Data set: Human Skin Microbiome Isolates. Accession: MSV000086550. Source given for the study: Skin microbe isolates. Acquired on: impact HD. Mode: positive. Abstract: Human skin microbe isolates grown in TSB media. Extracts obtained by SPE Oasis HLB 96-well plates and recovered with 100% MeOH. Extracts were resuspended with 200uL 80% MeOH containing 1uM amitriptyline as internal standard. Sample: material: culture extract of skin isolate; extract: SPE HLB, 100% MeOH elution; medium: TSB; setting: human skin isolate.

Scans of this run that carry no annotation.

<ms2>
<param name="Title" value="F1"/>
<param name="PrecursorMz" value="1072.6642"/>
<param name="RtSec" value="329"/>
<MZ>199.1640 227.1605 326.2328 328.1783 370.2511 371.2549 441.2655 442.2693 483.3393 484.3425 554.3534 596.4264 597.4295 695.4971 696.5015 703.4074 704.4108 705.4088</MZ>
<RelativeIntensity>101 253 119 208 724 166 619 173 999 269 124 654 225 358 146 847 290 106</RelativeIntensity>
</ms2>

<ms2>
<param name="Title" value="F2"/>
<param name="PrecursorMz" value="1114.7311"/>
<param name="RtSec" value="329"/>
<MZ>227.1604 328.1774 356.2350 357.2379 441.2653 442.2680 469.3237 470.3259 533.3154 554.3528 582.4106 583.4123 646.4008 681.4809 682.4825 759.4888 760.4917 761.4955</MZ>
<RelativeIntensity>226 156 611 118 644 174 999 293 139 100 779 259 97 465 185 665 279 92</RelativeIntensity>
</ms2>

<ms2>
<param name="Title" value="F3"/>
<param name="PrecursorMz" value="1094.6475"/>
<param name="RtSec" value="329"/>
<MZ>227.1603 371.2597 441.2657 469.3222 582.4142 583.4125 596.4254 681.4802 685.4517 725.3882 726.3968 832.5100 833.5078 963.5981 1090.6669 1091.6718 1092.6564 1094.6477</MZ>
<RelativeIntensity>12 10 31 27 16 10 10 10 10 58 19 46 14 21 47 44 26 999</RelativeIntensity>
</ms2>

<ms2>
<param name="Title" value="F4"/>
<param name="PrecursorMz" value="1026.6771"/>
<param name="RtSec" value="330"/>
<MZ>227.1603 326.2338 328.1772 342.2189 343.2237 441.2655 442.2699 455.3066 456.3097 459.2768 469.3228 568.3947 569.3966 667.4633 668.4706 671.4343 685.4495 686.4512</MZ>
<RelativeIntensity>255 117 168 615 111 541 127 999 257 104 105 723 260 373 160 111 681 224</RelativeIntensity>
</ms2>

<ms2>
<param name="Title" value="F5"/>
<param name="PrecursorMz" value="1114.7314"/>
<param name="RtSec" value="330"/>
<MZ>86.0692 227.1611 326.2331 328.1758 356.2355 357.2372 441.2657 442.2696 469.3225 470.3262 533.3154 582.4100 583.4118 681.4812 682.4821 741.4794 759.4894 760.4919</MZ>
<RelativeIntensity>93 248 100 170 610 113 605 128 999 252 123 830 246 399 179 104 625 272</RelativeIntensity>
</ms2>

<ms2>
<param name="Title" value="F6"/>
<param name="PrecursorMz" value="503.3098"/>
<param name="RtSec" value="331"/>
<MZ>86.0687 129.0786 136.0531 311.2834 344.6977 361.2031 375.1630 389.2377 390.2388 424.3394 441.3052 442.3076 459.3181 460.3183 485.3009 486.3013 501.3027 503.3100</MZ>
<RelativeIntensity>14 16 22 39 18 16 24 151 34 16 32 20 110 18 52 42 26 999</RelativeIntensity>
</ms2>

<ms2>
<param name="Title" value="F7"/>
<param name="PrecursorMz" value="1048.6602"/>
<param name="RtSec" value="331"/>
<MZ>441.2612 465.2896 469.3181 554.3486 569.3976 685.4531 693.4181 707.4343 708.4334 804.4807 805.4867 935.5732 1010.5235 1028.5479 1044.6351 1045.5586 1046.6398 1048.6578</MZ>
<RelativeIntensity>18 20 15 15 14 28 15 40 12 36 14 16 16 16 18 23 74 999</RelativeIntensity>
</ms2>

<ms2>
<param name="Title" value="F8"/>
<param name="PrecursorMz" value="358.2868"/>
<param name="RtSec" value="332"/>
<MZ>71.0570 74.0310 81.0416 83.0560 86.0342 95.0596 102.0290 106.0243 106.0605 109.0746 120.0418 121.0450 131.0626 138.9977 195.0667 340.2724 340.3480 343.1642</MZ>
<RelativeIntensity>49 202 78 47 53 113 569 44 45 113 999 107 54 60 53 91 66 52</RelativeIntensity>
</ms2>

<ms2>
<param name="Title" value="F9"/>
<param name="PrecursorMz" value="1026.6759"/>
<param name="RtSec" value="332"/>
<MZ>227.1612 328.1771 342.2193 356.2344 427.2471 441.2650 442.2695 455.3061 456.3119 469.3222 568.3927 569.3965 582.4094 667.4634 668.4653 671.4357 672.4359 685.4519</MZ>
<RelativeIntensity>368 291 479 583 219 623 195 999 298 474 860 340 382 406 246 834 235 588</RelativeIntensity>
</ms2>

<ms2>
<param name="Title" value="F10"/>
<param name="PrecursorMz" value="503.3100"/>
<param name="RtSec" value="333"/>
<MZ>136.0537 165.0304 311.2853 372.2290 375.1630 389.2379 390.2408 441.3071 442.3140 459.3175 460.3211 461.3220 485.2971 486.3011 487.3042 501.2983 501.3368 503.3100</MZ>
<RelativeIntensity>9 17 9 6 9 159 42 34 18 91 40 7 38 22 6 7 10 999</RelativeIntensity>
</ms2>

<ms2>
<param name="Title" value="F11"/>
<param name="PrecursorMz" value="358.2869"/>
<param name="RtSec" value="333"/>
<MZ>71.0570 74.0313 81.0410 83.0597 85.0747 88.0117 88.0504 95.0580 102.0295 106.0248 107.0249 109.0773 120.0412 123.0940 294.2648 340.2723 340.3482 341.2768</MZ>
<RelativeIntensity>83 453 74 66 89 110 73 160 730 648 82 217 999 70 111 135 79 90</RelativeIntensity>
</ms2>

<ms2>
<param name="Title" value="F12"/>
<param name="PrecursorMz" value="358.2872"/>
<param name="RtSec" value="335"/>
<MZ>60.0140 74.0310 81.0418 83.0579 84.0177 85.0745 88.0121 95.0595 97.0750 102.0300 106.0249 107.0267 109.0756 120.0422 123.0923 294.2677 340.2745 340.3508</MZ>
<RelativeIntensity>80 141 157 48 37 57 205 244 46 268 999 36 150 355 63 63 127 51</RelativeIntensity>
</ms2>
